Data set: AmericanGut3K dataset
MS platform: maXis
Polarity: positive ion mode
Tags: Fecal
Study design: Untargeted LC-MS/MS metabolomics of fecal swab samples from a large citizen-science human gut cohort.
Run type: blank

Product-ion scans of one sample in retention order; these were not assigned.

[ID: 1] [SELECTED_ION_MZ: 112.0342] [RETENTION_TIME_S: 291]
| Peak m/z | Int. |
| ----- | ----- |
| 102.0272 | 60 |
| 99.0213 | 356 |
| 97.0239 | 67 |
| 97.0103 | 39 |
| 94.0227 | 58 |
| 93.0208 | 999 |
| 90.0162 | 173 |
| 88.0049 | 43 |
| 84.0152 | 135 |
| 75.0111 | 103 |

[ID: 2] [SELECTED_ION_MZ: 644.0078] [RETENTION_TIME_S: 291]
| Peak m/z | Int. |
| ----- | ----- |
| 644.0119 | 999 |
| 581.0289 | 75 |
| 577.6774 | 111 |
| 577.0364 | 65 |
| 399.0545 | 70 |
| 294.9796 | 77 |
| 176.0111 | 65 |
| 167.0259 | 116 |
| 166.9828 | 65 |
| 131.0038 | 94 |

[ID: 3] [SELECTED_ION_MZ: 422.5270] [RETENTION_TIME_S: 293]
| Peak m/z | Int. |
| ----- | ----- |
| 415.9734 | 213 |
| 393.9692 | 226 |
| 386.0109 | 266 |
| 377.2589 | 380 |
| 377.0208 | 999 |
| 376.1518 | 260 |
| 375.0711 | 260 |
| 230.8482 | 213 |
| 149.0127 | 539 |
| 131.0024 | 433 |

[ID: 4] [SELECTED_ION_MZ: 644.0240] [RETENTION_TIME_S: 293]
| Peak m/z | Int. |
| ----- | ----- |
| 569.9886 | 999 |
| 566.0685 | 699 |
| 561.0264 | 550 |
| 480.9416 | 550 |
| 472.9966 | 625 |
| 267.0190 | 774 |
| 237.0166 | 599 |
| 171.0164 | 699 |
| 150.9960 | 724 |
| 85.1017 | 649 |

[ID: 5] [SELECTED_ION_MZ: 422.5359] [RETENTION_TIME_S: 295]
| Peak m/z | Int. |
| ----- | ----- |
| 395.9702 | 244 |
| 386.0229 | 285 |
| 377.0187 | 654 |
| 333.9518 | 244 |
| 269.9408 | 232 |
| 250.9482 | 268 |
| 167.0204 | 642 |
| 149.0126 | 779 |
| 131.0013 | 999 |
| 117.9531 | 244 |

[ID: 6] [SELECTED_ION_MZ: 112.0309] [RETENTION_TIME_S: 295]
| Peak m/z | Int. |
| ----- | ----- |
| 112.0291 | 699 |
| 103.0209 | 45 |
| 99.0206 | 434 |
| 97.0265 | 68 |
| 93.0200 | 999 |
| 90.0167 | 47 |
| 84.0160 | 321 |
| 75.0107 | 117 |

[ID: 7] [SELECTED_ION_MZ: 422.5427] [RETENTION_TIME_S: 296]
| Peak m/z | Int. |
| ----- | ----- |
| 377.0150 | 635 |
| 373.9771 | 257 |
| 353.9588 | 250 |
| 338.0028 | 293 |
| 265.1681 | 285 |
| 168.1607 | 243 |
| 167.0251 | 321 |
| 149.0118 | 999 |
| 131.0003 | 606 |
| 112.9869 | 450 |

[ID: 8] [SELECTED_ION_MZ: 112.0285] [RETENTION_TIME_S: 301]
| Peak m/z | Int. |
| ----- | ----- |
| 112.0280 | 999 |
| 106.0279 | 58 |
| 103.0259 | 112 |
| 102.0252 | 69 |
| 99.0206 | 551 |
| 97.0229 | 52 |
| 93.0204 | 907 |
| 90.0159 | 164 |
| 84.0153 | 185 |
| 75.0079 | 42 |

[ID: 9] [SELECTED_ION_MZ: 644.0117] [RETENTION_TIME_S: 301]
| Peak m/z | Int. |
| ----- | ----- |
| 644.0110 | 999 |
| 620.5610 | 92 |
| 585.0611 | 98 |
| 557.5815 | 86 |
| 546.3702 | 101 |
| 462.0390 | 89 |
| 391.9991 | 83 |
| 306.0038 | 77 |
| 302.1747 | 86 |
| 219.0526 | 101 |

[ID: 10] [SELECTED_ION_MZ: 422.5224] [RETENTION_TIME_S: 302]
| Peak m/z | Int. |
| ----- | ----- |
| 397.0432 | 386 |
| 377.0175 | 999 |
| 355.9626 | 386 |
| 354.0361 | 420 |
| 318.0166 | 397 |
| 309.9499 | 511 |
| 264.9940 | 375 |
| 149.0118 | 760 |
| 131.0011 | 976 |
| 87.0439 | 386 |

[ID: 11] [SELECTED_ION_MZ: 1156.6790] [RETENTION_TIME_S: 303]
| Peak m/z | Int. |
| ----- | ----- |
| 1156.6785 | 999 |
| 945.5209 | 273 |
| 858.4949 | 199 |
| 601.3473 | 176 |
| 556.3373 | 207 |
| 538.3221 | 385 |
| 488.2623 | 199 |
| 425.2401 | 362 |
| 214.0862 | 161 |
| 212.1653 | 289 |

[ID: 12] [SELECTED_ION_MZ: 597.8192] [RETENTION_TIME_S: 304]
| Peak m/z | Int. |
| ----- | ----- |
| 597.8162 | 999 |
| 537.1664 | 107 |
| 502.0463 | 113 |
| 477.7597 | 98 |
| 477.0536 | 98 |
| 469.2740 | 124 |
| 464.2079 | 96 |
| 453.7571 | 124 |
| 448.2491 | 93 |
| 117.0914 | 189 |

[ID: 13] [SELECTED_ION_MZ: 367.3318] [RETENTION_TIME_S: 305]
| Peak m/z | Int. |
| ----- | ----- |
| 367.3346 | 999 |
| 350.3373 | 84 |
| 349.3286 | 184 |
| 347.1786 | 84 |
| 306.9910 | 94 |
| 184.1633 | 110 |
| 183.1892 | 200 |
| 167.0171 | 100 |
| 117.0919 | 81 |
| 87.0430 | 97 |

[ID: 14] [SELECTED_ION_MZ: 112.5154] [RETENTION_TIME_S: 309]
| Peak m/z | Int. |
| ----- | ----- |
| 103.0265 | 159 |
| 102.0250 | 65 |
| 100.9911 | 76 |
| 99.0205 | 828 |
| 98.9749 | 41 |
| 93.0209 | 999 |
| 90.9441 | 31 |
| 90.0169 | 356 |
| 84.0152 | 237 |
| 75.0092 | 47 |

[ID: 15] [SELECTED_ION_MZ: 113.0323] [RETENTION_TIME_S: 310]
| Peak m/z | Int. |
| ----- | ----- |
| 106.0292 | 72 |
| 100.9430 | 77 |
| 100.0221 | 60 |
| 99.0201 | 402 |
| 93.0205 | 999 |
| 92.9766 | 50 |
| 90.9470 | 87 |
| 90.0151 | 140 |
| 84.0153 | 238 |
| 75.0108 | 180 |

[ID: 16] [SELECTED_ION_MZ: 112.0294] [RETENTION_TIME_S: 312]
| Peak m/z | Int. |
| ----- | ----- |
| 112.0279 | 973 |
| 106.0270 | 61 |
| 100.9906 | 77 |
| 99.0207 | 392 |
| 93.0207 | 999 |
| 90.0157 | 62 |
| 86.9750 | 55 |
| 84.0153 | 151 |

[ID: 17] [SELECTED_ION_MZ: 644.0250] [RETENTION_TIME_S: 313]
| Peak m/z | Int. |
| ----- | ----- |
| 599.0074 | 580 |
| 570.0261 | 520 |
| 430.9416 | 739 |
| 418.0682 | 580 |
| 335.1574 | 500 |
| 330.0500 | 999 |
| 183.0169 | 620 |
| 167.0222 | 900 |
| 146.9793 | 679 |
| 80.9463 | 580 |

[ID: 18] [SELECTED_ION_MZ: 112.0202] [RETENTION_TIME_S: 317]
| Peak m/z | Int. |
| ----- | ----- |
| 103.0236 | 42 |
| 99.0186 | 276 |
| 97.0089 | 42 |
| 95.0193 | 43 |
| 93.0206 | 999 |
| 90.0156 | 85 |
| 84.0149 | 251 |
| 82.9803 | 80 |
| 81.0120 | 38 |
| 81.0032 | 34 |

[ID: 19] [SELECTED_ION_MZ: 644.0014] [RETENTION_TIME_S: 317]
| Peak m/z | Int. |
| ----- | ----- |
| 644.0095 | 999 |
| 601.0149 | 53 |
| 549.0067 | 56 |
| 501.2880 | 43 |
| 395.7430 | 74 |
| 292.8781 | 48 |
| 239.0897 | 51 |
| 238.1276 | 58 |
| 203.0207 | 63 |
| 169.0502 | 56 |

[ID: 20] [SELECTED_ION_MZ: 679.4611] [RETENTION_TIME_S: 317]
| Peak m/z | Int. |
| ----- | ----- |
| 679.4618 | 999 |
| 676.5158 | 38 |
| 659.0743 | 14 |
| 637.6342 | 13 |
| 622.4201 | 18 |
| 522.7042 | 18 |
| 437.1645 | 13 |
| 415.2044 | 15 |
| 352.2164 | 16 |
| 147.1084 | 15 |

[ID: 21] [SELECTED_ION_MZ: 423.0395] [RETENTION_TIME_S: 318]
| Peak m/z | Int. |
| ----- | ----- |
| 397.0311 | 377 |
| 386.0458 | 400 |
| 377.0175 | 932 |
| 350.0195 | 433 |
| 343.7338 | 377 |
| 249.9252 | 355 |
| 245.9402 | 422 |
| 190.1571 | 555 |
| 149.0119 | 999 |
| 131.0015 | 710 |

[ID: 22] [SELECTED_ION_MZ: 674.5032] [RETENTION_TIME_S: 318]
| Peak m/z | Int. |
| ----- | ----- |
| 674.5101 | 999 |
| 657.4885 | 157 |
| 588.9939 | 145 |
| 409.3316 | 178 |
| 408.3046 | 132 |
| 291.2170 | 182 |
| 262.8789 | 140 |
| 175.1462 | 132 |
| 175.1287 | 149 |
| 118.0966 | 132 |

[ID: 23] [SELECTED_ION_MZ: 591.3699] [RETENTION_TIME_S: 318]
| Peak m/z | Int. |
| ----- | ----- |
| 591.3699 | 999 |
| 573.7485 | 120 |
| 528.1096 | 98 |
| 521.8155 | 79 |
| 466.0441 | 82 |
| 381.2038 | 98 |
| 345.0559 | 76 |
| 215.9944 | 95 |
| 179.9712 | 89 |
| 164.9865 | 98 |

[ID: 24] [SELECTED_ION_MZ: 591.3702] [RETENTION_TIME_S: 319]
| Peak m/z | Int. |
| ----- | ----- |
| 591.3768 | 999 |
| 589.7313 | 67 |
| 573.3572 | 75 |
| 507.2352 | 77 |
| 494.1562 | 84 |
| 450.2986 | 71 |
| 446.2084 | 67 |
| 372.1445 | 73 |
| 278.8667 | 69 |
| 93.0479 | 63 |

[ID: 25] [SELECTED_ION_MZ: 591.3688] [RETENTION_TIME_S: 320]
| Peak m/z | Int. |
| ----- | ----- |
| 591.3732 | 999 |
| 576.7013 | 78 |
| 546.0493 | 78 |
| 545.3765 | 129 |
| 500.5978 | 76 |
| 448.8483 | 80 |
| 351.0700 | 73 |
| 323.6974 | 69 |
| 319.1476 | 62 |
| 187.9915 | 65 |

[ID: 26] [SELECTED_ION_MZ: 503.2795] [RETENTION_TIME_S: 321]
| Peak m/z | Int. |
| ----- | ----- |
| 503.2848 | 999 |
| 477.1844 | 89 |
| 460.1456 | 92 |
| 458.1751 | 92 |
| 457.2785 | 130 |
| 381.2598 | 89 |
| 321.8850 | 95 |
| 312.9258 | 89 |
| 287.0032 | 95 |
| 198.0115 | 89 |

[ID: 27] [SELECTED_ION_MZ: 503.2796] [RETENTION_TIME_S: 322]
| Peak m/z | Int. |
| ----- | ----- |
| 503.2824 | 999 |
| 498.8265 | 64 |
| 461.2253 | 83 |
| 458.0034 | 77 |
| 457.2697 | 120 |
| 456.1569 | 77 |
| 411.2263 | 93 |
| 410.9185 | 72 |
| 203.1840 | 91 |
| 195.0288 | 72 |

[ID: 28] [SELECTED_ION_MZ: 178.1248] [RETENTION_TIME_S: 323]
| Peak m/z | Int. |
| ----- | ----- |
| 178.1225 | 999 |
| 173.0411 | 78 |
| 167.0298 | 107 |
| 135.9727 | 51 |
| 119.0479 | 61 |
| 91.0538 | 105 |
| 84.0182 | 102 |

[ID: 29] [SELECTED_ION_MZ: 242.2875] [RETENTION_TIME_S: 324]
| Peak m/z | Int. |
| ----- | ----- |
| 230.1140 | 389 |
| 212.9563 | 417 |
| 207.9454 | 403 |
| 205.1904 | 250 |
| 194.0071 | 500 |
| 186.9381 | 250 |
| 166.9837 | 347 |
| 143.0825 | 347 |
| 97.1027 | 264 |
| 85.0999 | 999 |

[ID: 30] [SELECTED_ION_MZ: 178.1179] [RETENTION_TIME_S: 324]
| Peak m/z | Int. |
| ----- | ----- |
| 167.8137 | 399 |
| 167.0211 | 865 |
| 149.0183 | 843 |
| 142.9735 | 577 |
| 135.9266 | 488 |
| 129.9665 | 488 |
| 119.0489 | 999 |
| 91.0487 | 399 |
| 86.9743 | 466 |

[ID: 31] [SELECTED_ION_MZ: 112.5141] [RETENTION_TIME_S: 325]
| Peak m/z | Int. |
| ----- | ----- |
| 108.9586 | 47 |
| 108.0261 | 51 |
| 106.0290 | 70 |
| 103.0246 | 67 |
| 99.0207 | 903 |
| 93.0216 | 999 |
| 90.9496 | 64 |
| 90.0127 | 91 |
| 84.0160 | 475 |
| 75.0092 | 104 |

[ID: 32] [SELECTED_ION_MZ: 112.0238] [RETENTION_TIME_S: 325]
| Peak m/z | Int. |
| ----- | ----- |
| 112.0278 | 857 |
| 106.0256 | 46 |
| 102.0248 | 51 |
| 99.0204 | 257 |
| 97.0233 | 46 |
| 93.0211 | 999 |
| 90.0154 | 63 |
| 84.0158 | 185 |
| 82.9818 | 58 |
| 75.0094 | 67 |

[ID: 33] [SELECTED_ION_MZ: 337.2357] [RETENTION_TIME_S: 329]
| Peak m/z | Int. |
| ----- | ----- |
| 337.2321 | 999 |
| 335.1482 | 101 |
| 288.8991 | 77 |
| 279.1570 | 65 |
| 261.0244 | 68 |
| 244.9465 | 101 |
| 212.0075 | 92 |
| 210.8639 | 95 |
| 197.1548 | 62 |
| 171.0985 | 80 |

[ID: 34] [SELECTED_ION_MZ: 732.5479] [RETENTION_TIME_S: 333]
| Peak m/z | Int. |
| ----- | ----- |
| 732.5396 | 999 |
| 672.0201 | 256 |
| 644.0089 | 711 |
| 564.3881 | 186 |
| 427.1003 | 166 |
| 427.0151 | 179 |
| 175.1305 | 340 |
| 160.0032 | 243 |
| 154.0942 | 166 |
| 104.0781 | 205 |

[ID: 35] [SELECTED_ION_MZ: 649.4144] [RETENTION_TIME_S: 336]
| Peak m/z | Int. |
| ----- | ----- |
| 649.4189 | 999 |
| 632.3602 | 96 |
| 614.3086 | 85 |
| 604.9797 | 94 |
| 603.4001 | 72 |
| 584.1717 | 77 |
| 562.0880 | 85 |
| 332.9652 | 88 |
| 224.9257 | 83 |
| 149.0039 | 72 |

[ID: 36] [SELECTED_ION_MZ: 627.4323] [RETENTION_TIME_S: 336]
| Peak m/z | Int. |
| ----- | ----- |
| 625.2562 | 183 |
| 625.0356 | 426 |
| 624.0378 | 999 |
| 542.0063 | 186 |
| 479.9813 | 92 |
| 327.9591 | 89 |
| 318.9489 | 89 |
| 227.1969 | 109 |
| 203.1388 | 127 |
| 87.0445 | 245 |

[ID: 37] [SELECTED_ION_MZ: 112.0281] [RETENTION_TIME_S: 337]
| Peak m/z | Int. |
| ----- | ----- |
| 112.0285 | 999 |
| 108.0281 | 110 |
| 103.0231 | 55 |
| 102.0220 | 79 |
| 99.0195 | 319 |
| 97.0241 | 71 |
| 93.0207 | 863 |
| 90.0173 | 76 |
| 87.0057 | 52 |
| 84.0141 | 155 |

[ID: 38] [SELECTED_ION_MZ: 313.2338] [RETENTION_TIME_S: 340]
| Peak m/z | Int. |
| ----- | ----- |
| 313.2335 | 999 |
| 311.2188 | 76 |
| 295.9803 | 60 |
| 279.2316 | 76 |
| 277.2119 | 80 |
| 242.9484 | 176 |
| 105.0219 | 53 |

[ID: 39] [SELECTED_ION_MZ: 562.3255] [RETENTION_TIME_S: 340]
| Peak m/z | Int. |
| ----- | ----- |
| 562.3300 | 999 |
| 523.7950 | 476 |
| 517.0616 | 713 |
| 515.3107 | 825 |
| 490.2206 | 666 |
| 476.0685 | 460 |
| 244.9983 | 523 |
| 239.0144 | 523 |
| 136.0767 | 508 |
| 121.0361 | 713 |

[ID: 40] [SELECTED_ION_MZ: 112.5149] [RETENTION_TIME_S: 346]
| Peak m/z | Int. |
| ----- | ----- |
| 107.0110 | 98 |
| 100.9395 | 56 |
| 99.0203 | 519 |
| 95.0173 | 78 |
| 93.0209 | 999 |
| 92.9849 | 60 |
| 90.9465 | 107 |
| 88.9488 | 63 |
| 84.0167 | 199 |
| 80.0114 | 80 |

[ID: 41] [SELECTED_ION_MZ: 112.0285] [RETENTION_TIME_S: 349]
| Peak m/z | Int. |
| ----- | ----- |
| 112.0278 | 898 |
| 102.0265 | 43 |
| 99.0210 | 396 |
| 94.8779 | 46 |
| 93.0210 | 999 |
| 90.0163 | 152 |
| 88.0138 | 32 |
| 84.0150 | 251 |
| 78.9963 | 35 |
| 75.0096 | 98 |

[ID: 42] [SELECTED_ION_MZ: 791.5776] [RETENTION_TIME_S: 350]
| Peak m/z | Int. |
| ----- | ----- |
| 774.5636 | 328 |
| 773.5700 | 521 |
| 644.0368 | 264 |
| 406.8123 | 321 |
| 291.2148 | 357 |
| 233.1776 | 243 |
| 207.1847 | 257 |
| 184.0686 | 228 |
| 117.0892 | 999 |
| 86.0937 | 285 |

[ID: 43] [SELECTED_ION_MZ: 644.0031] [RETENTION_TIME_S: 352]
| Peak m/z | Int. |
| ----- | ----- |
| 642.4965 | 640 |
| 637.6322 | 640 |
| 588.5159 | 666 |
| 416.0240 | 666 |
| 401.2827 | 717 |
| 319.2220 | 794 |
| 300.1700 | 896 |
| 245.1317 | 666 |
| 209.0941 | 999 |
| 130.0646 | 820 |

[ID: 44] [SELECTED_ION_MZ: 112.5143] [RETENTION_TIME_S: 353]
| Peak m/z | Int. |
| ----- | ----- |
| 102.0271 | 129 |
| 99.0216 | 488 |
| 98.0057 | 69 |
| 93.0204 | 999 |
| 90.9491 | 96 |
| 90.0140 | 178 |
| 84.0162 | 270 |
| 81.0106 | 96 |
| 75.0104 | 96 |

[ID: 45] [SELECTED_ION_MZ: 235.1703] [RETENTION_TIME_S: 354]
| Peak m/z | Int. |
| ----- | ----- |
| 235.1709 | 999 |
| 207.0949 | 68 |
| 196.9795 | 184 |
| 179.1069 | 90 |
| 179.0766 | 53 |
| 177.9901 | 72 |
| 172.1097 | 96 |
| 164.9820 | 75 |
| 100.0938 | 156 |

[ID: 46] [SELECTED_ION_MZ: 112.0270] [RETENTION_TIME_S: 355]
| Peak m/z | Int. |
| ----- | ----- |
| 112.0290 | 464 |
| 99.0196 | 203 |
| 97.0231 | 72 |
| 94.0160 | 62 |
| 93.1238 | 98 |
| 93.0209 | 999 |
| 90.0187 | 91 |
| 84.0139 | 461 |
| 75.0470 | 60 |
| 75.0106 | 134 |

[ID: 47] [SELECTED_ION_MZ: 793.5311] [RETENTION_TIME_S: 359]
| Peak m/z | Int. |
| ----- | ----- |
| 793.5281 | 999 |
| 780.5142 | 80 |
| 756.9619 | 97 |
| 751.7725 | 77 |
| 729.9434 | 110 |
| 705.4473 | 124 |
| 655.3229 | 77 |
| 241.1989 | 84 |
| 197.1085 | 77 |
| 149.0962 | 124 |

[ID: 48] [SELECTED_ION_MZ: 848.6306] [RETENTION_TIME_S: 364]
| Peak m/z | Int. |
| ----- | ----- |
| 848.6359 | 999 |
| 811.0771 | 151 |
| 707.8309 | 168 |
| 542.1981 | 180 |
| 485.1602 | 174 |
| 474.9889 | 215 |
| 407.2997 | 174 |
| 381.3215 | 168 |
| 377.1788 | 163 |
| 117.0943 | 157 |

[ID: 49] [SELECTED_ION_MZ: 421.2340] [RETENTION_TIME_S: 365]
| Peak m/z | Int. |
| ----- | ----- |
| 421.2349 | 999 |
| 419.1591 | 69 |
| 418.2776 | 38 |
| 376.7053 | 42 |
| 363.0102 | 39 |
| 321.1514 | 109 |
| 256.9004 | 42 |
| 222.0584 | 38 |
| 149.0992 | 41 |
| 146.9823 | 101 |

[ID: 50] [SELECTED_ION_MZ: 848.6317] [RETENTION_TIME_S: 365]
| Peak m/z | Int. |
| ----- | ----- |
| 848.6384 | 999 |
| 809.0030 | 179 |
| 755.1504 | 187 |
| 719.0342 | 195 |
| 527.2929 | 187 |
| 422.2358 | 309 |
| 305.9784 | 187 |
| 285.1099 | 187 |
| 131.0007 | 195 |
| 117.0894 | 300 |

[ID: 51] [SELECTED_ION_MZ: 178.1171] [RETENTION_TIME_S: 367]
| Peak m/z | Int. |
| ----- | ----- |
| 150.0171 | 292 |
| 149.0860 | 250 |
| 131.0010 | 187 |
| 119.0499 | 572 |
| 118.0412 | 239 |
| 91.0529 | 999 |
| 74.9422 | 323 |

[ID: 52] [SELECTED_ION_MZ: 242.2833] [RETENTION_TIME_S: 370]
| Peak m/z | Int. |
| ----- | ----- |
| 242.2856 | 999 |
| 229.9451 | 69 |
| 204.9399 | 52 |
| 171.1163 | 52 |
| 131.9958 | 100 |
| 127.0390 | 63 |
| 92.0592 | 72 |
| 85.1085 | 92 |

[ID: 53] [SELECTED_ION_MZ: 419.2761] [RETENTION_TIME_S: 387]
| Peak m/z | Int. |
| ----- | ----- |
| 419.2750 | 999 |
| 417.2485 | 141 |
| 402.3307 | 58 |
| 363.1766 | 56 |
| 358.9521 | 85 |
| 328.8144 | 61 |
| 167.0179 | 64 |
| 162.0919 | 58 |
| 143.0537 | 48 |
| 131.0013 | 53 |

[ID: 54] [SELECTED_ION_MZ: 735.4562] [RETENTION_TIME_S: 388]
| Peak m/z | Int. |
| ----- | ----- |
| 735.4607 | 999 |
| 731.4972 | 134 |
| 691.4418 | 111 |
| 690.4498 | 108 |
| 644.0306 | 219 |
| 631.4143 | 215 |
| 476.0354 | 121 |
| 184.1068 | 104 |
| 135.0002 | 118 |
| 111.0764 | 127 |

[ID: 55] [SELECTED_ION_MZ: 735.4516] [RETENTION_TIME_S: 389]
| Peak m/z | Int. |
| ----- | ----- |
| 735.4529 | 999 |
| 690.4490 | 102 |
| 689.4703 | 105 |
| 689.4370 | 111 |
| 644.0111 | 366 |
| 638.3541 | 102 |
| 422.0069 | 92 |
| 268.1732 | 102 |
| 184.0816 | 95 |
| 102.0582 | 95 |

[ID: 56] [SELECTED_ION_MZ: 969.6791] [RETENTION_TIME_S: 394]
| Peak m/z | Int. |
| ----- | ----- |
| 969.6700 | 999 |
| 967.5931 | 51 |
| 895.6095 | 73 |
| 890.2037 | 57 |
| 429.1765 | 55 |
| 372.8994 | 63 |
| 265.1024 | 57 |
| 168.9764 | 57 |
| 157.0874 | 71 |
| 137.0036 | 49 |

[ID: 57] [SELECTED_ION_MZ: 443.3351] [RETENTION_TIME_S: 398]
| Peak m/z | Int. |
| ----- | ----- |
| 443.3364 | 999 |
| 424.1445 | 82 |
| 387.8134 | 72 |
| 367.8452 | 42 |
| 357.1787 | 60 |
| 321.1605 | 42 |
| 170.9095 | 80 |
| 111.0806 | 72 |

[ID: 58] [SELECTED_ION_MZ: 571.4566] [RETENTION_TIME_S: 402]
| Peak m/z | Int. |
| ----- | ----- |
| 569.2813 | 770 |
| 554.4258 | 966 |
| 553.4404 | 999 |
| 273.9990 | 622 |
| 242.2885 | 589 |
| 179.0064 | 409 |
| 143.0111 | 458 |
| 133.0846 | 393 |
| 125.0948 | 426 |
| 89.0588 | 442 |

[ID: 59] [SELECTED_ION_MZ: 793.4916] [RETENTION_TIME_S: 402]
| Peak m/z | Int. |
| ----- | ----- |
| 793.5005 | 999 |
| 790.5839 | 145 |
| 748.4940 | 113 |
| 747.4590 | 107 |
| 619.0068 | 107 |
| 492.0897 | 101 |
| 412.2027 | 107 |
| 349.2916 | 104 |
| 217.2007 | 151 |
| 117.0900 | 154 |

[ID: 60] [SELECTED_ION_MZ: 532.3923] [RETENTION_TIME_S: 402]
| Peak m/z | Int. |
| ----- | ----- |
| 532.3865 | 999 |
| 530.4892 | 61 |
| 530.3427 | 106 |
| 511.3023 | 87 |
| 501.5266 | 117 |
| 475.2954 | 151 |
| 425.1975 | 61 |
| 406.9720 | 87 |
| 292.2416 | 76 |
| 173.1312 | 95 |

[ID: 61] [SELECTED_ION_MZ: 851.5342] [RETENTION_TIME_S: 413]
| Peak m/z | Int. |
| ----- | ----- |
| 851.5332 | 999 |
| 847.5775 | 136 |
| 830.5336 | 67 |
| 818.3123 | 67 |
| 806.5264 | 79 |
| 805.5225 | 176 |
| 747.5030 | 63 |
| 603.3474 | 69 |
| 231.2124 | 65 |
| 87.0456 | 186 |

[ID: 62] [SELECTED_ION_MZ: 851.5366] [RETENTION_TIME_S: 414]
| Peak m/z | Int. |
| ----- | ----- |
| 851.5303 | 999 |
| 847.6013 | 47 |
| 806.5320 | 47 |
| 805.5276 | 192 |
| 753.8241 | 44 |
| 495.7895 | 66 |
| 341.7812 | 47 |
| 336.2281 | 44 |
| 284.2680 | 46 |
| 161.0798 | 56 |

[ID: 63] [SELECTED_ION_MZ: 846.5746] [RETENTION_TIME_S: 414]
| Peak m/z | Int. |
| ----- | ----- |
| 846.5832 | 999 |
| 499.9747 | 165 |
| 461.1410 | 172 |
| 376.0925 | 190 |
| 348.2512 | 172 |
| 309.1385 | 165 |
| 291.2190 | 233 |
| 203.1279 | 380 |
| 184.0710 | 264 |
| 87.0451 | 668 |

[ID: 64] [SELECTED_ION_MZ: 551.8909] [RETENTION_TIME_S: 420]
| Peak m/z | Int. |
| ----- | ----- |
| 549.3771 | 548 |
| 545.9694 | 744 |
| 311.2900 | 607 |
| 281.0558 | 920 |
| 276.9071 | 529 |
| 219.2102 | 568 |
| 183.1218 | 490 |
| 175.1315 | 529 |
| 133.0996 | 548 |
| 117.0908 | 999 |

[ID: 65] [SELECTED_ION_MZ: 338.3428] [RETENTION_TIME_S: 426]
| Peak m/z | Int. |
| ----- | ----- |
| 338.3440 | 999 |
| 321.3110 | 166 |
| 319.2756 | 76 |
| 304.8719 | 123 |
| 303.3023 | 115 |
| 171.1358 | 107 |
| 166.1643 | 76 |
| 165.0600 | 107 |
| 118.0836 | 73 |
| 97.1008 | 152 |

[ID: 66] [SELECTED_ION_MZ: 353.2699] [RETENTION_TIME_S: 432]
| Peak m/z | Int. |
| ----- | ----- |
| 353.2674 | 999 |
| 349.3116 | 108 |
| 338.3541 | 118 |
| 332.2904 | 128 |
| 331.3024 | 383 |
| 313.2895 | 149 |
| 165.0884 | 82 |
| 123.1237 | 95 |
| 117.0715 | 105 |
| 99.0622 | 170 |

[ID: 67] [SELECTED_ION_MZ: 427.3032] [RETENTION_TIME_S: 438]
| Peak m/z | Int. |
| ----- | ----- |
| 427.3024 | 999 |
| 425.3400 | 96 |
| 198.0330 | 89 |
| 135.0511 | 89 |
| 127.1486 | 96 |
| 126.9313 | 65 |
| 97.0092 | 86 |
| 89.0587 | 77 |

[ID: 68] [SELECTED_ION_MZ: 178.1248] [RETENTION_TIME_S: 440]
| Peak m/z | Int. |
| ----- | ----- |
| 144.9753 | 182 |
| 136.0117 | 155 |
| 125.0823 | 155 |
| 119.0489 | 999 |
| 91.0544 | 320 |

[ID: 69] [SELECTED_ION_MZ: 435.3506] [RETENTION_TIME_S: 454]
| Peak m/z | Int. |
| ----- | ----- |
| 433.0028 | 51 |
| 419.2875 | 89 |
| 348.7844 | 85 |
| 291.1018 | 70 |
| 280.8417 | 51 |
| 262.8372 | 63 |
| 260.8314 | 73 |
| 177.1627 | 63 |
| 164.9813 | 101 |
| 98.9846 | 999 |

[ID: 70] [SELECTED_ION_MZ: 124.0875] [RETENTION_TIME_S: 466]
| Peak m/z | Int. |
| ----- | ----- |
| 124.0872 | 999 |
| 84.9389 | 54 |

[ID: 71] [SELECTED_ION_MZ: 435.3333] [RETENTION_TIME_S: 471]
| Peak m/z | Int. |
| ----- | ----- |
| 295.2379 | 75 |
| 268.1738 | 81 |
| 247.0225 | 104 |
| 188.9241 | 87 |
| 177.1592 | 84 |
| 177.1098 | 69 |
| 127.1486 | 72 |
| 116.9945 | 139 |
| 98.9844 | 999 |
| 89.0495 | 81 |

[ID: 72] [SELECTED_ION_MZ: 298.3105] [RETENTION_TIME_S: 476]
| Peak m/z | Int. |
| ----- | ----- |
| 298.3121 | 999 |
| 279.2301 | 54 |
| 256.2649 | 80 |
| 235.2411 | 97 |
| 232.2055 | 74 |
| 186.1835 | 84 |
| 149.1391 | 77 |
| 145.0626 | 70 |
| 135.1158 | 70 |
| 97.1003 | 70 |

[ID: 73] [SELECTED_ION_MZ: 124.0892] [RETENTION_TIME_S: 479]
| Peak m/z | Int. |
| ----- | ----- |
| 124.0869 | 999 |
| 107.0590 | 54 |

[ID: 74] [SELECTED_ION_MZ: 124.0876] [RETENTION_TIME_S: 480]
| Peak m/z | Int. |
| ----- | ----- |
| 124.0869 | 999 |
| 84.0428 | 36 |

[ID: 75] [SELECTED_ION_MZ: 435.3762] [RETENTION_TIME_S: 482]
| Peak m/z | Int. |
| ----- | ----- |
| 433.2868 | 191 |
| 295.1367 | 147 |
| 281.1075 | 79 |
| 267.1908 | 76 |
| 267.0966 | 88 |
| 262.8467 | 79 |
| 180.9180 | 88 |
| 162.9067 | 73 |
| 116.9966 | 153 |
| 98.9830 | 999 |

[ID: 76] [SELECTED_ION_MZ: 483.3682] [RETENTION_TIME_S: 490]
| Peak m/z | Int. |
| ----- | ----- |
| 483.3639 | 999 |
| 481.2672 | 136 |
| 480.5387 | 68 |
| 466.3908 | 68 |
| 437.4067 | 83 |
| 361.8671 | 65 |
| 291.2663 | 96 |
| 98.9849 | 71 |
| 86.0959 | 86 |
| 77.9545 | 163 |

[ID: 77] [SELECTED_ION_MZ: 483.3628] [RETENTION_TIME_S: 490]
| Peak m/z | Int. |
| ----- | ----- |
| 483.3649 | 999 |
| 481.5583 | 106 |
| 481.3393 | 114 |
| 481.2634 | 106 |
| 481.1986 | 195 |
| 480.7830 | 89 |
| 480.5500 | 181 |
| 319.1219 | 75 |
| 310.3183 | 106 |
| 242.2863 | 78 |

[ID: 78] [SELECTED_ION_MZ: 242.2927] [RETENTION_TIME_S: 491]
| Peak m/z | Int. |
| ----- | ----- |
| 227.0502 | 371 |
| 219.0029 | 256 |
| 192.8903 | 177 |
| 155.0380 | 194 |
| 143.0891 | 203 |
| 124.0873 | 186 |
| 87.1064 | 256 |
| 85.1005 | 999 |

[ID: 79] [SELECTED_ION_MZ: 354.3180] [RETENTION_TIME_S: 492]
| Peak m/z | Int. |
| ----- | ----- |
| 354.3160 | 334 |
| 332.3117 | 98 |
| 331.3035 | 999 |
| 313.2894 | 410 |
| 296.2734 | 151 |
| 289.2631 | 105 |
| 117.0716 | 98 |
| 79.0211 | 92 |
| 77.0081 | 111 |
| 75.0256 | 170 |

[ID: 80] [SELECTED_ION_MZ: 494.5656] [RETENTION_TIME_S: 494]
| Peak m/z | Int. |
| ----- | ----- |
| 494.5595 | 999 |
| 492.5521 | 119 |
| 491.3014 | 66 |
| 311.0495 | 64 |
| 231.1353 | 57 |
| 221.1063 | 105 |
| 188.0898 | 64 |
| 133.0884 | 123 |
| 117.0006 | 66 |
| 99.0806 | 110 |

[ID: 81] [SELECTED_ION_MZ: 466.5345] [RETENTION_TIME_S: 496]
| Peak m/z | Int. |
| ----- | ----- |
| 466.5411 | 999 |
| 464.3861 | 84 |
| 451.2096 | 121 |
| 449.2874 | 100 |
| 407.2570 | 140 |
| 303.1696 | 75 |
| 300.0698 | 68 |
| 291.1673 | 84 |
| 283.1841 | 81 |
| 166.0611 | 103 |

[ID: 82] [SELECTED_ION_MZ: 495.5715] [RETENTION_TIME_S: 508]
| Peak m/z | Int. |
| ----- | ----- |
| 495.5717 | 999 |
| 493.5497 | 175 |
| 493.2271 | 203 |
| 388.8135 | 123 |
| 368.7111 | 127 |
| 203.1487 | 135 |
| 190.0892 | 111 |
| 189.0910 | 442 |
| 173.0947 | 104 |
| 98.9820 | 111 |

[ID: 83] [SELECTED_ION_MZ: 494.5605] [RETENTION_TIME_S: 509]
| Peak m/z | Int. |
| ----- | ----- |
| 494.5656 | 999 |
| 492.8633 | 74 |
| 453.3148 | 59 |
| 402.3679 | 66 |
| 311.1608 | 57 |
| 270.3186 | 59 |
| 267.2043 | 66 |
| 242.2866 | 79 |
| 189.0926 | 104 |
| 89.0593 | 65 |

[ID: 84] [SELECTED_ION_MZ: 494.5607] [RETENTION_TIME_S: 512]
| Peak m/z | Int. |
| ----- | ----- |
| 492.5508 | 999 |
| 415.2373 | 345 |
| 319.1621 | 567 |
| 236.9522 | 419 |
| 231.1395 | 333 |
| 189.1247 | 456 |
| 189.0899 | 839 |
| 154.9847 | 357 |
| 95.0862 | 357 |
| 85.1022 | 370 |

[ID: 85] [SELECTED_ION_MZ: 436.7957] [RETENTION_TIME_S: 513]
| Peak m/z | Int. |
| ----- | ----- |
| 434.3127 | 47 |
| 280.8401 | 34 |
| 267.1809 | 85 |
| 249.0521 | 40 |
| 233.1077 | 43 |
| 198.0182 | 49 |
| 163.9051 | 46 |
| 162.9104 | 87 |
| 116.9912 | 53 |
| 98.9838 | 999 |

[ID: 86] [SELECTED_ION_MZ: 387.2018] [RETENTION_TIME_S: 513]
| Peak m/z | Int. |
| ----- | ----- |
| 387.1971 | 999 |
| 385.2861 | 87 |
| 377.8008 | 87 |
| 371.2278 | 78 |
| 367.3330 | 75 |
| 339.3493 | 129 |
| 185.0951 | 96 |
| 115.0765 | 72 |
| 109.9471 | 99 |
| 103.0397 | 81 |

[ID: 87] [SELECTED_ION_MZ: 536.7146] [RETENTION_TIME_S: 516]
| Peak m/z | Int. |
| ----- | ----- |
| 534.5642 | 128 |
| 299.3059 | 288 |
| 282.2786 | 926 |
| 281.2979 | 385 |
| 233.1738 | 142 |
| 186.1225 | 305 |
| 157.1211 | 173 |
| 138.0786 | 128 |
| 118.0924 | 177 |
| 117.0921 | 999 |

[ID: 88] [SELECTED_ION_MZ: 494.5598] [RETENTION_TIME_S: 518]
| Peak m/z | Int. |
| ----- | ----- |
| 494.5665 | 999 |
| 244.2998 | 54 |
| 230.1425 | 45 |
| 221.1337 | 48 |
| 214.0959 | 45 |
| 189.0883 | 58 |
| 177.1152 | 41 |
| 175.1531 | 44 |
| 98.9851 | 65 |
| 87.0442 | 65 |

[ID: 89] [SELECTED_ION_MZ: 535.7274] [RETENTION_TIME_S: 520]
| Peak m/z | Int. |
| ----- | ----- |
| 355.0721 | 239 |
| 299.3076 | 229 |
| 282.2773 | 999 |
| 233.1746 | 242 |
| 215.1470 | 212 |
| 186.1203 | 303 |
| 175.1340 | 464 |
| 146.9127 | 182 |
| 117.0903 | 491 |
| 87.0451 | 377 |

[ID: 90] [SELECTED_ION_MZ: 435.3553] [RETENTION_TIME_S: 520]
| Peak m/z | Int. |
| ----- | ----- |
| 433.3600 | 36 |
| 433.3035 | 54 |
| 267.1701 | 42 |
| 229.0045 | 60 |
| 194.9944 | 35 |
| 116.9948 | 149 |
| 98.9842 | 999 |
| 85.1043 | 38 |

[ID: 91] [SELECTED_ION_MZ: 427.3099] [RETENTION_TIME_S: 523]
| Peak m/z | Int. |
| ----- | ----- |
| 402.0956 | 650 |
| 336.8824 | 599 |
| 280.2599 | 599 |
| 175.1522 | 625 |
| 175.1086 | 625 |
| 174.9756 | 999 |
| 167.0709 | 724 |
| 137.0239 | 849 |
| 89.0640 | 774 |
| 85.1028 | 774 |

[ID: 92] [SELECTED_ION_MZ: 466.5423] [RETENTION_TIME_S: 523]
| Peak m/z | Int. |
| ----- | ----- |
| 464.2443 | 314 |
| 298.0784 | 370 |
| 259.0417 | 393 |
| 228.0205 | 348 |
| 220.9078 | 303 |
| 142.0757 | 393 |
| 136.0781 | 314 |
| 133.0853 | 999 |
| 130.0864 | 359 |
| 125.0427 | 382 |

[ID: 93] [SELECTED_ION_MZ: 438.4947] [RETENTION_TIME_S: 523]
| Peak m/z | Int. |
| ----- | ----- |
| 423.3354 | 78 |
| 413.2001 | 75 |
| 267.1852 | 84 |
| 262.8297 | 72 |
| 261.8434 | 81 |
| 181.1068 | 84 |
| 180.9209 | 72 |
| 163.9076 | 99 |
| 162.9058 | 138 |
| 98.9839 | 999 |

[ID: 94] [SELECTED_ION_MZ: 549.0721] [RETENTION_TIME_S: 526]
| Peak m/z | Int. |
| ----- | ----- |
| 547.5654 | 107 |
| 494.0172 | 137 |
| 296.2622 | 134 |
| 282.2739 | 117 |
| 233.1741 | 241 |
| 204.1542 | 164 |
| 175.1329 | 390 |
| 146.1075 | 147 |
| 117.0913 | 999 |
| 108.0853 | 134 |

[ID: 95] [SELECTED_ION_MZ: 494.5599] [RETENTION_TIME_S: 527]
| Peak m/z | Int. |
| ----- | ----- |
| 494.5658 | 999 |
| 492.1629 | 38 |
| 467.4010 | 49 |
| 451.3683 | 42 |
| 435.0573 | 51 |
| 283.1793 | 68 |
| 248.8592 | 51 |
| 189.1257 | 46 |
| 189.0883 | 62 |
| 175.1253 | 38 |

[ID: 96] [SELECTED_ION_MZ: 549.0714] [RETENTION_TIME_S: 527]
| Peak m/z | Int. |
| ----- | ----- |
| 547.4910 | 125 |
| 508.5384 | 328 |
| 435.1429 | 115 |
| 296.2636 | 281 |
| 282.2787 | 115 |
| 233.1772 | 297 |
| 201.0109 | 122 |
| 175.1362 | 269 |
| 118.0926 | 159 |
| 117.0898 | 999 |

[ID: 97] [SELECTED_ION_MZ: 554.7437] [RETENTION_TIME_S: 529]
| Peak m/z | Int. |
| ----- | ----- |
| 535.5283 | 166 |
| 349.2565 | 250 |
| 313.2793 | 187 |
| 291.2132 | 361 |
| 233.1758 | 319 |
| 215.1450 | 312 |
| 186.1292 | 413 |
| 175.1318 | 864 |
| 157.1007 | 246 |
| 117.0896 | 999 |

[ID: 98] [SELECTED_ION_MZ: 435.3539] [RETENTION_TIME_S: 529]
| Peak m/z | Int. |
| ----- | ----- |
| 433.2986 | 129 |
| 267.1700 | 31 |
| 197.0120 | 32 |
| 183.0018 | 36 |
| 116.9973 | 89 |
| 98.9841 | 999 |

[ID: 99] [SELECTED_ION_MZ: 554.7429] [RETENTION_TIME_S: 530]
| Peak m/z | Int. |
| ----- | ----- |
| 291.2178 | 207 |
| 244.1659 | 331 |
| 233.1784 | 234 |
| 215.1458 | 201 |
| 186.1254 | 334 |
| 175.1330 | 489 |
| 157.1036 | 174 |
| 117.0901 | 999 |
| 99.0794 | 165 |
| 81.0312 | 320 |

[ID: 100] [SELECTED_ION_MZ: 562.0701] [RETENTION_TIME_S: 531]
| Peak m/z | Int. |
| ----- | ----- |
| 560.3854 | 498 |
| 559.3749 | 999 |
| 559.3246 | 136 |
| 524.3479 | 145 |
| 310.3136 | 495 |
| 287.3091 | 139 |
| 186.1248 | 278 |
| 175.1324 | 158 |
| 117.0915 | 304 |
| 81.0313 | 252 |

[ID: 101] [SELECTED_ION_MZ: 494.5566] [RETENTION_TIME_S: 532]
| Peak m/z | Int. |
| ----- | ----- |
| 447.2008 | 546 |
| 421.2370 | 773 |
| 391.2029 | 584 |
| 373.2099 | 490 |
| 370.2428 | 565 |
| 363.2576 | 546 |
| 283.1133 | 490 |
| 255.1038 | 603 |
| 109.1031 | 999 |
| 98.9858 | 886 |

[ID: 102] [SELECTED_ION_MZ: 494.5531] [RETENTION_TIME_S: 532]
| Peak m/z | Int. |
| ----- | ----- |
| 435.3620 | 908 |
| 261.1816 | 999 |
| 187.0339 | 772 |
| 160.0872 | 726 |
| 152.0805 | 886 |
| 135.1170 | 840 |
| 131.0710 | 794 |
| 119.0847 | 886 |
| 89.0588 | 749 |
| 87.0436 | 749 |

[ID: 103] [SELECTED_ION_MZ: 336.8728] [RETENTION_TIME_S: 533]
| Peak m/z | Int. |
| ----- | ----- |
| 335.1581 | 599 |
| 203.0973 | 688 |
| 185.0491 | 511 |
| 172.1411 | 533 |
| 163.1443 | 555 |
| 156.9469 | 866 |
| 137.1306 | 511 |
| 132.9612 | 710 |
| 116.1021 | 733 |
| 114.0890 | 999 |

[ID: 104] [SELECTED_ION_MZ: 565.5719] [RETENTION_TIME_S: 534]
| Peak m/z | Int. |
| ----- | ----- |
| 565.5663 | 835 |
| 563.3351 | 188 |
| 311.3145 | 433 |
| 310.3133 | 801 |
| 309.3295 | 354 |
| 299.3067 | 259 |
| 283.2862 | 206 |
| 282.2790 | 999 |
| 265.2533 | 166 |
| 117.0879 | 182 |

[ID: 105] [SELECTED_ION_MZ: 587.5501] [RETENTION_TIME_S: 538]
| Peak m/z | Int. |
| ----- | ----- |
| 587.5519 | 999 |
| 586.0463 | 203 |
| 558.0118 | 265 |
| 475.1873 | 117 |
| 355.2225 | 103 |
| 351.4079 | 131 |
| 309.3323 | 131 |
| 289.9413 | 134 |
| 261.8913 | 103 |
| 108.0866 | 127 |

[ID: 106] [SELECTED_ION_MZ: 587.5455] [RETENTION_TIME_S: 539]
| Peak m/z | Int. |
| ----- | ----- |
| 587.5538 | 999 |
| 586.0413 | 89 |
| 584.5674 | 62 |
| 558.0098 | 67 |
| 475.1878 | 108 |
| 435.9783 | 66 |
| 419.1142 | 53 |
| 363.0663 | 50 |
| 302.2834 | 59 |
| 255.1914 | 57 |

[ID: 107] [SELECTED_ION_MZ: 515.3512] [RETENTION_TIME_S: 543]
| Peak m/z | Int. |
| ----- | ----- |
| 515.3544 | 999 |
| 513.5407 | 78 |
| 512.5984 | 93 |
| 470.3347 | 73 |
| 397.2646 | 71 |
| 311.0246 | 81 |
| 185.1530 | 139 |
| 167.0684 | 71 |
| 149.0486 | 73 |
| 87.0364 | 68 |

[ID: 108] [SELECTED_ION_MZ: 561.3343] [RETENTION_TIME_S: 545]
| Peak m/z | Int. |
| ----- | ----- |
| 559.3833 | 66 |
| 327.3368 | 136 |
| 311.3140 | 57 |
| 310.3101 | 999 |
| 309.3265 | 157 |
| 299.3051 | 113 |
| 283.2825 | 53 |
| 282.2792 | 987 |
| 281.2958 | 150 |

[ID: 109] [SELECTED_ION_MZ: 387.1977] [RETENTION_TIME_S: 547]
| Peak m/z | Int. |
| ----- | ----- |
| 387.2007 | 999 |
| 385.2980 | 74 |
| 385.2545 | 179 |
| 379.8033 | 100 |
| 331.2974 | 57 |
| 181.8688 | 62 |
| 175.0978 | 60 |
| 133.0831 | 79 |
| 110.1087 | 88 |
| 97.0625 | 95 |

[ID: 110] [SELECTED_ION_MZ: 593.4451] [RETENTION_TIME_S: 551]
| Peak m/z | Int. |
| ----- | ----- |
| 591.3711 | 176 |
| 590.3763 | 152 |
| 310.3106 | 417 |
| 309.3291 | 147 |
| 233.1711 | 414 |
| 186.1251 | 650 |
| 175.1336 | 380 |
| 117.0890 | 999 |
| 101.0952 | 178 |
| 99.0803 | 186 |

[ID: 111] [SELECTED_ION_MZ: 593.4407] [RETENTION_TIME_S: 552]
| Peak m/z | Int. |
| ----- | ----- |
| 563.3882 | 170 |
| 331.2042 | 200 |
| 310.3094 | 548 |
| 244.1725 | 281 |
| 233.1758 | 394 |
| 215.1428 | 292 |
| 176.1345 | 189 |
| 175.1339 | 999 |
| 117.0902 | 832 |
| 81.0311 | 165 |

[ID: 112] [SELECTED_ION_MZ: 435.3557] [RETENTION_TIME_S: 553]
| Peak m/z | Int. |
| ----- | ----- |
| 433.3640 | 41 |
| 267.1725 | 44 |
| 168.0633 | 35 |
| 116.9948 | 63 |
| 100.9915 | 34 |
| 98.9842 | 999 |

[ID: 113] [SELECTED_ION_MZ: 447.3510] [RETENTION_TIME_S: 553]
| Peak m/z | Int. |
| ----- | ----- |
| 445.3151 | 137 |
| 445.2412 | 999 |
| 445.2003 | 134 |
| 429.1037 | 79 |
| 275.2694 | 90 |
| 177.1022 | 116 |
| 167.0423 | 108 |
| 149.0243 | 388 |
| 141.1589 | 155 |
| 137.1238 | 71 |

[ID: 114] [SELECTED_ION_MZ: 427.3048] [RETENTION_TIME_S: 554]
| Peak m/z | Int. |
| ----- | ----- |
| 427.3036 | 999 |
| 425.3573 | 65 |
| 425.2870 | 92 |
| 409.2957 | 68 |
| 384.7526 | 95 |
| 209.0689 | 65 |
| 205.1277 | 65 |
| 165.0926 | 223 |
| 117.0907 | 133 |
| 85.1028 | 80 |

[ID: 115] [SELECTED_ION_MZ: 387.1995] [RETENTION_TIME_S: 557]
| Peak m/z | Int. |
| ----- | ----- |
| 387.1974 | 999 |
| 385.2600 | 162 |
| 341.1933 | 127 |
| 339.3398 | 202 |
| 328.0136 | 75 |
| 227.0185 | 94 |
| 159.1171 | 67 |
| 143.1087 | 70 |
| 109.0631 | 81 |
| 98.9826 | 81 |

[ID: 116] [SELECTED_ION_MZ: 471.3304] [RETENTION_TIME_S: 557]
| Peak m/z | Int. |
| ----- | ----- |
| 471.3314 | 999 |
| 468.4112 | 99 |
| 468.0572 | 53 |
| 442.2425 | 56 |
| 301.1630 | 70 |
| 238.2152 | 68 |
| 233.2293 | 56 |
| 191.0679 | 58 |
| 137.0064 | 56 |
| 118.9989 | 61 |

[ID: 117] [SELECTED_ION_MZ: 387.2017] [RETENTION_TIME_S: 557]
| Peak m/z | Int. |
| ----- | ----- |
| 387.2007 | 999 |
| 385.2610 | 377 |
| 343.2058 | 53 |
| 343.1681 | 49 |
| 341.2006 | 125 |
| 339.3470 | 47 |
| 285.0140 | 62 |
| 283.8280 | 47 |
| 186.1079 | 49 |
| 98.9823 | 62 |

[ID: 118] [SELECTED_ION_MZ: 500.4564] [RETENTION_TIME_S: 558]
| Peak m/z | Int. |
| ----- | ----- |
| 498.5100 | 793 |
| 497.2998 | 999 |
| 430.3728 | 910 |
| 429.3741 | 822 |
| 288.2272 | 940 |
| 231.1352 | 940 |
| 203.1300 | 940 |
| 188.9112 | 999 |
| 166.0654 | 999 |
| 121.1017 | 910 |
